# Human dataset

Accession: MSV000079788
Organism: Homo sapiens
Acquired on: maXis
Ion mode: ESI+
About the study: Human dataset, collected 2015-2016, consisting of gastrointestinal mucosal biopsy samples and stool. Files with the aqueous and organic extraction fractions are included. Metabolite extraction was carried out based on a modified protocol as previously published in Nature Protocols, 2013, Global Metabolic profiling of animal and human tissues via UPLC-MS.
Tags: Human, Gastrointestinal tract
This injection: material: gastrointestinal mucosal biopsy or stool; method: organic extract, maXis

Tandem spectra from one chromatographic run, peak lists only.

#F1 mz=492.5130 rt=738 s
      m/e    I(rel)
===================
 135.1311        85
 176.1678        76
 182.2026        70
 184.0851        78
 214.0639        85
 224.2519       144
 225.2645       119
 236.2533      1000
 237.2549       254
 254.2629       152
 264.2865       529
 265.2888       305
 266.2969        71
 282.3003       144

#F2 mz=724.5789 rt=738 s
      m/e    I(rel)
===================
 109.1076        81
 119.0938        91
 133.1116        78
 184.0862       726
 185.0905       101
 203.1937       143
 266.3030       116
 269.2461        73
 279.2875       188
 330.3042        73
 361.2997      1000
 362.3033       265
 364.2866       269
 583.5484        88

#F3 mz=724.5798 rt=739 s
      m/e    I(rel)
===================
 119.0934        60
 147.1259        65
 184.0860       466
 185.0891        94
 203.1938       130
 266.3029       135
 269.2452        73
 279.2866       188
 330.3015        59
 361.2999      1000
 362.3030       247
 364.2876       276
 365.2899        61
 583.5504        75

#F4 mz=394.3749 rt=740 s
      m/e    I(rel)
===================
 106.0726        12
 134.1062       172
 135.1087        13
 140.9912         8
 167.9805         8
 190.0177         7
 248.9677         8
 322.2789        26
 323.2824        52
 324.2853        17
 342.7788         7
 346.9946         7
 363.6531         8
 394.3748      1000

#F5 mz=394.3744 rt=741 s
      m/e    I(rel)
===================
 106.0739        29
 123.1548        18
 134.1051       165
 135.1081        23
 147.0116        15
 179.0262        16
 183.0593        15
 201.0182        16
 232.0607        16
 255.2326        17
 322.2760        37
 323.2821        74
 336.2917        17
 394.3740      1000

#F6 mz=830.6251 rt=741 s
      m/e    I(rel)
===================
 146.9923       271
 184.0858      1000
 339.3122        49
 467.2825        62
 625.5613       142
 626.5616        43
 647.5470       429
 648.5492       287
 649.5588        54
 650.5731        48
 771.5459       297
 772.5527       103
 773.5448        50
 830.6243       305

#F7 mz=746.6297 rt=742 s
      m/e    I(rel)
===================
 164.0198        31
 184.0863      1000
 185.0885        51
 265.2704        45
 308.3177        38
 339.3140        33
 387.3159        97
 602.5652        62
 603.5736        87
 604.5743        40
 605.5930       384
 606.5964       180
 607.6002        31
 703.5173        36

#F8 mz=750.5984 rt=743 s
      m/e    I(rel)
===================
 107.0930        95
 184.0869       665
 185.0894       134
 266.3038        89
 361.2999       305
 362.3042        96
 364.2858       248
 387.3167      1000
 388.3205       307
 390.3037        83
 392.3207       129
 606.5983       276
 607.6002        98
 609.5678        91

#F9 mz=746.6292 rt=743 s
      m/e    I(rel)
===================
 184.0869      1000
 185.0902        70
 265.2726        40
 308.3174        37
 339.3148        31
 361.3004        34
 364.2871        39
 387.3179       161
 602.5665        53
 603.5756        70
 605.5933       398
 606.5980       226
 607.5978        67
 703.5161        33

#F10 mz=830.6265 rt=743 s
      m/e    I(rel)
===================
 146.9926       220
 165.0073        36
 184.0866      1000
 339.3132        69
 387.3190        40
 625.5658        41
 626.5594        45
 647.5475       303
 648.5533       165
 649.5532        39
 771.5462       255
 772.5527       120
 773.5629        73
 830.6239       352

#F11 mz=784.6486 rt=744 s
      m/e    I(rel)
===================
 125.0094        47
 184.0899      1000
 185.0908       140
 784.6460       130

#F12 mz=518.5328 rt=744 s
      m/e    I(rel)
===================
 108.0979        36
 119.1015        50
 158.9898        43
 175.0728        38
 239.2573        35
 250.2748        58
 256.2863        50
 261.8115        43
 262.2729      1000
 263.2747       189
 264.2845        57
 280.2847       174
 281.2835        64
 461.3137        36

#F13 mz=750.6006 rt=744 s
      m/e    I(rel)
===================
 184.0866       768
 185.0886        81
 203.1945       109
 279.2893       180
 361.3012       561
 362.3040       118
 364.2885       192
 387.3184      1000
 388.3219       312
 390.3070       117
 605.5941       111
 606.5990       222
 607.6012        98
 611.5870        84

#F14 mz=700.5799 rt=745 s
      m/e    I(rel)
===================
 184.0867       321
 263.2574        55
 266.3040        74
 279.2903       104
 280.2877        57
 311.2827        68
 313.2978        93
 337.2989      1000
 338.3025       256
 339.3133       190
 340.3210        49
 364.2891       265
 559.5486        99
 561.5654        61

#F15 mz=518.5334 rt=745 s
      m/e    I(rel)
===================
 156.9510        91
 184.0895       167
 219.0998       100
 236.2557       125
 246.1011        97
 250.2727       358
 262.2737      1000
 262.3218       142
 263.2754       265
 264.2833       294
 280.2844       296
 280.3368       104
 281.2918       155
 282.2939       212

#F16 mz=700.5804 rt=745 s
      m/e    I(rel)
===================
 109.1084        84
 121.1104        62
 184.0872       122
 263.2583        89
 266.3046        90
 279.2911       123
 311.2815        79
 313.2956        73
 337.2994      1000
 338.3021       240
 339.3131       271
 364.2900       196
 365.2910        55
 559.5503        83

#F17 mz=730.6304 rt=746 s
      m/e    I(rel)
===================
 125.0099        30
 184.0875      1000
 185.0884        76
 186.0934        21
 307.3200        36
 337.3016       101
 338.3022        29
 339.3154       186
 340.3206        24
 392.3270        32
 586.5713        47
 589.5985        26
 590.6018        21
 730.6273        22

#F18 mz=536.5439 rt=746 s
      m/e    I(rel)
===================
 109.1092        25
 121.1110        22
 236.2549        39
 250.2722       102
 252.2851        30
 262.2728      1000
 263.2778       185
 264.2889       236
 265.2937        41
 280.2840       137
 282.3012        48
 283.3041        22
 518.5315        37

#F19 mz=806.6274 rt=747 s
      m/e    I(rel)
===================
 146.9926       224
 184.0872      1000
 185.0901        41
 601.5647        55
 602.5635        29
 623.5469       130
 624.5500        61
 747.5485       103
 748.5512        44
 806.6265       149

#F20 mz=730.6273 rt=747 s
      m/e    I(rel)
===================
 125.0091        30
 184.0870      1000
 185.0908        61
 294.3383        35
 308.3230        26
 337.2985       119
 338.3020        51
 339.3154       285
 340.3176        66
 392.3240        59
 586.5701        38
 587.5795        32
 589.5960        51
 730.6263        28

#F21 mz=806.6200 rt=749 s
      m/e    I(rel)
===================
 146.9908       228
 184.0853      1000
 185.0881        49
 601.5571        69
 602.5582        28
 623.5410       142
 624.5447        66
 625.5508        23
 747.5394       112
 748.5439        50
 806.6202       183

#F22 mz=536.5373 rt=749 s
      m/e    I(rel)
===================
 133.1103        80
 163.1606        76
 236.2501       198
 250.2681       120
 252.2861       155
 254.2652        90
 262.2697      1000
 263.2748       275
 264.2841       758
 264.3330        90
 265.2856       183
 280.2812       177
 282.2967       240
 518.5367        98

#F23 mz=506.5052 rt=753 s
      m/e    I(rel)
===================
  97.0811        38
 238.2554       107
 239.2630        70
 250.1870        54
 250.2582      1000
 251.2614       233
 252.2719        56
 264.2751       233
 268.2700       146
 269.2719        61
 461.2213        41
 488.4908        49
 490.5092        39
 506.4982        48

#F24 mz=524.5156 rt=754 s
      m/e    I(rel)
===================
 236.2428        32
 238.2582       133
 250.2590      1000
 251.2623       221
 264.2750       164
 265.2783        33
 268.2696       165
 269.2724        39
 282.2852        25
 506.5047        28

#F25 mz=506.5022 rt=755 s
      m/e    I(rel)
===================
  96.0822        38
 149.1395        34
 224.2379        31
 236.2409        34
 238.2574       176
 239.2576        52
 250.2572      1000
 251.2592       190
 252.2654        44
 257.2744        46
 264.2737       145
 265.2835        48
 268.2695       179
 282.2841        36

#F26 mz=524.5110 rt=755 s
      m/e    I(rel)
===================
 236.2401        50
 238.2558       128
 239.2608        22
 250.2574      1000
 251.2598       181
 252.2690        37
 256.2649        21
 264.2731       123
 265.2760        35
 268.2681       167
 269.2697        26
 282.2853        31

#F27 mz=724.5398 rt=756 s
      m/e    I(rel)
===================
 109.1024       101
 119.0871       104
 163.1487        98
 184.0767       343
 203.1852       100
 279.2742       158
 337.2800      1000
 338.2845       115
 339.2941       235
 361.2800       445
 362.2836       200
 363.2956       146
 364.2693       190
 585.5339       181

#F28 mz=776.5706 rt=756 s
      m/e    I(rel)
===================
 135.1185        86
 146.9837       131
 184.0767      1000
 185.0797       217
 337.2810        86
 339.2926       127
 356.2924       102
 361.2790       386
 387.2977       322
 388.2989       105
 389.3117       191
 416.2971        99
 637.5582       148
 731.5059        85

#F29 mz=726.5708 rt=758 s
      m/e    I(rel)
===================
 121.1037       198
 184.0805       151
 203.1869       119
 279.2776       174
 337.2874      1000
 338.2900       146
 339.3024       774
 361.2888       396
 362.2901       109
 363.3032       432
 364.2769       244
 390.2926       155
 392.3049       159
 585.5469       130

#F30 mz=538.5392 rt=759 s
      m/e    I(rel)
===================
 121.1046       149
 247.2469       170
 257.2772       150
 264.2774      1000
 265.2829       280
 267.2982       168
 282.2906       757
 283.2967       217
 284.3027       289
 300.3004       184
 303.3177       156
 502.5441       224
 520.5292       967
 521.5323       316

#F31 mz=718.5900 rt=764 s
      m/e    I(rel)
===================
 123.1248        47
 137.1432        39
 165.1727        39
 184.0865       884
 185.0897        74
 239.2509       158
 265.2710       120
 308.3149        59
 313.2959        45
 338.3094        47
 339.3121        73
 577.5601      1000
 578.5647       425
 579.5681       108

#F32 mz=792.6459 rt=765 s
      m/e    I(rel)
===================
 121.1097        27
 123.1264        30
 125.0065        38
 184.0861      1000
 185.0896        69
 186.0910        24
 267.2823        29
 341.3429        22
 352.3090        23
 605.5929       296
 606.5981       119
 607.6002        39
 653.5974        41
 792.6418        35

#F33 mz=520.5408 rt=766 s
      m/e    I(rel)
===================
 110.1030        47
 121.1084        41
 131.0753        41
 184.0855        72
 228.9680        47
 241.2597        43
 252.2823       225
 264.2851      1000
 265.2902        68
 282.2956       188
 282.3497        42
 283.2922        42
 289.2319        48
 289.3299        46

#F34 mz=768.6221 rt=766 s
      m/e    I(rel)
===================
 125.0075        26
 184.0848      1000
 185.0893        65
 203.1914        20
 330.3011        22
 341.3262       101
 342.3288        22
 627.5715       211
 628.5736        84
 629.5789        26
 768.6317        75

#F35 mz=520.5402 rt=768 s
      m/e    I(rel)
===================
 252.2829       109
 253.2874        41
 264.2841      1000
 265.2868       245
 266.2887        40
 282.2944       147
 283.2996        36

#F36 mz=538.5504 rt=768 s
      m/e    I(rel)
===================
 252.2835       144
 253.2867        23
 264.2856      1000
 265.2876       225
 282.2959       193
 283.2985        34
 520.5385        29

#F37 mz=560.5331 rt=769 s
      m/e    I(rel)
===================
 214.7828        23
 262.2828        23
 282.2882        17
 300.2118        17
 307.3210        19
 338.2621        18
 368.1957        17
 373.2133        19
 417.3291        18
 458.3978        21
 474.1590        17
 494.0275        23
 504.3267        17
 560.5332      1000

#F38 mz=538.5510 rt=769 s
      m/e    I(rel)
===================
 252.2835       277
 253.2862        43
 256.2784        34
 264.2867      1000
 264.8162        44
 265.2879       452
 266.2907        31
 282.2960       387
 283.2990        54
 520.5388        46

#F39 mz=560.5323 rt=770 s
      m/e    I(rel)
===================
 110.0640        23
 194.1974        22
 246.8920        22
 308.3149        27
 383.1984        19
 397.6723        23
 401.3910        20
 453.3809        21
 488.3091        17
 506.6013        24
 513.5285        16
 550.2913        22
 558.9048        21
 560.5316      1000

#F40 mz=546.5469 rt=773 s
      m/e    I(rel)
===================
 155.1132       110
 166.1849       129
 177.1748       132
 184.0779       176
 250.2588       103
 262.2629      1000
 263.2702       167
 264.2794        96
 269.1060       105
 280.2833        94
 376.4099       112
 476.0154       103
 543.4874        92
 546.5425        94

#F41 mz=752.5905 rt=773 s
      m/e    I(rel)
===================
 107.0881       174
 109.1079       188
 121.1058       186
 279.2789       326
 361.2890       164
 363.3028       490
 364.2750       222
 387.3065       163
 389.3225      1000
 390.3222       465
 392.3094       153
 611.5669       160
 612.5663       144
 613.5917       163

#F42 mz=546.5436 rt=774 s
      m/e    I(rel)
===================
 149.9493        52
 184.0754        58
 248.9335        54
 250.2624       122
 262.2621      1000
 263.2655       163
 264.1701        52
 264.2750       234
 265.2802        60
 280.2725       139
 282.2868       122
 284.3083        63
 494.0166        52
 544.4302        58

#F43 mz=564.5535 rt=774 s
      m/e    I(rel)
===================
 250.2612       149
 251.2646        25
 252.2755        31
 262.2623      1000
 263.2650       200
 264.2773       300
 265.2810        68
 280.2733       152
 281.2769        45
 282.2898        58
 284.3022        31
 546.5437        45

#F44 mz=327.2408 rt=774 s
      m/e    I(rel)
===================
 135.0847        94
 149.1034        97
 167.0945       101
 186.2272       118
 197.1349        90
 197.8725       120
 199.2309        90
 206.0617       104
 254.1638       102
 258.2779        94
 261.9137       111
 265.2632        92
 284.3095        99
 327.2402      1000

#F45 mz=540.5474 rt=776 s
      m/e    I(rel)
===================
 252.2737       156
 254.2930        91
 256.2702       389
 257.2691       110
 264.2749      1000
 265.2777       225
 266.2890       350
 267.2961       104
 282.2873       235
 284.3012       784
 285.3036       115
 302.3147        93
 522.5378       631
 523.5388       174

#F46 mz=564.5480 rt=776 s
      m/e    I(rel)
===================
 236.2400        40
 250.2600        71
 252.2726       177
 253.2755        44
 262.2596       594
 263.2629       162
 264.2748      1000
 265.2780       200
 266.2824        41
 280.2689       152
 282.2857       167
 283.2932        48
 284.3003        54
 546.5341        67

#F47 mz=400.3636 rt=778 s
      m/e    I(rel)
===================
 117.9637        93
 152.1182       100
 172.1411       137
 193.1273        86
 200.9960        90
 248.1266        90
 281.1157        86
 300.2375       106
 303.2000       103
 353.1642        90
 367.7460        91
 384.3358        97
 385.3382       118
 400.3659      1000

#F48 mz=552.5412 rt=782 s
      m/e    I(rel)
===================
 250.2560        81
 252.2714       132
 264.2722      1000
 265.2752       217
 266.2812        32
 270.2818        20
 278.2869       111
 282.2827       146
 283.2873        23
 534.5310        49

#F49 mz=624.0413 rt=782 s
      m/e    I(rel)
===================
 331.9585        32
 393.9772        41
 413.9815        25
 415.9771        41
 455.9912        35
 475.9984        37
 477.9968        80
 540.0126       182
 541.0189        34
 558.0248        53
 622.0380      1000
 624.0432        26

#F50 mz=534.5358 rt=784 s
      m/e    I(rel)
===================
 184.2192        39
 236.2385        49
 250.2567       175
 252.2745       230
 253.2750        51
 262.2627        49
 264.2738      1000
 265.2757       170
 278.2907        78
 280.2684       117
 282.2844       228
 283.2885        50
 389.2132        45
 390.2298        47

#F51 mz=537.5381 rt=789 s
      m/e    I(rel)
===================
 254.2492        26
 264.2693       131
 265.2748        46
 266.2804        48
 269.1840        20
 281.2964       184
 282.2812      1000
 283.2830       270
 284.2892        52
 299.3082       216
 300.2962        80
 310.3099        25
 535.3218        31
 537.5433        47

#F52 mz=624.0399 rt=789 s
      m/e    I(rel)
===================
 269.9403        25
 331.9554        27
 371.9684        24
 393.9742        46
 395.9723        27
 411.9823        24
 413.9774        38
 455.9894        44
 476.0002        27
 477.9924        73
 540.0081       152
 541.0132        27
 558.0188        39
 622.0336      1000

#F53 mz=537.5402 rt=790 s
      m/e    I(rel)
===================
 252.2692        21
 254.2523        26
 264.2715        89
 281.2965       205
 282.2817      1000
 283.2842       200
 284.2885        34
 299.3087       168
 299.3546        22
 300.3069        33
 535.3275        40
 537.5389        21

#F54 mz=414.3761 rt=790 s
      m/e    I(rel)
===================
 136.0879        79
 149.0557        65
 151.0866        68
 152.0851        63
 159.0816        61
 191.1474        91
 194.0273        75
 327.1800        62
 329.1858        73
 352.4184        75
 369.2541        90
 411.4819       105
 412.3574        89
 414.3754      1000

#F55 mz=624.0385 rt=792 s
      m/e    I(rel)
===================
 212.9138        21
 290.9315        20
 331.9596        32
 393.9726        64
 413.9771        41
 415.9745        49
 455.9962        41
 475.9993        46
 477.9930        88
 540.0114       151
 541.0067        32
 558.0212        85
 622.0359      1000
 624.0425        21

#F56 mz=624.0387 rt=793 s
      m/e    I(rel)
===================
 291.9427        27
 393.9729        38
 413.9832        22
 415.9760        35
 455.9928        46
 475.9947        45
 477.9952        29
 540.0097       129
 541.0117        31
 542.0134        22
 558.0192        47
 622.0339      1000
 624.0409        51

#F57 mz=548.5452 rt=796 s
      m/e    I(rel)
===================
 123.1272        43
 137.1344        45
 143.1407        41
 149.1869        51
 164.1483        38
 224.2402        59
 236.2407       147
 252.2726       113
 263.9661        40
 264.2701      1000
 265.2746       191
 282.2817       184
 530.5272        61
 545.3755        55

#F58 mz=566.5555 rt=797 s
      m/e    I(rel)
===================
 224.2390        21
 236.2397       132
 237.2413        26
 252.2704       124
 253.2734        32
 254.2505        20
 264.2711      1000
 265.2739       233
 266.2794        29
 282.2807       177
 283.2853        30
 548.5448        34
 549.5449        22

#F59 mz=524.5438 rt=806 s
      m/e    I(rel)
===================
 101.0781        55
 165.0762        40
 172.9420        49
 203.0735        47
 226.8548        49
 256.2636       122
 257.2635        45
 268.3002      1000
 269.3040       125
 286.3105        88
 467.2566        46
 481.4433        46
 506.5338       143
 507.5517        47

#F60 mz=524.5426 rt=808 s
      m/e    I(rel)
===================
 103.0743        40
 180.0267        47
 226.2534        36
 256.2651       331
 257.2738        58
 265.7610        40
 268.3013      1000
 269.3074       138
 286.3115       142
 296.3004        42
 379.4451        43
 506.5309       135
 507.5362        86
 524.5384        65
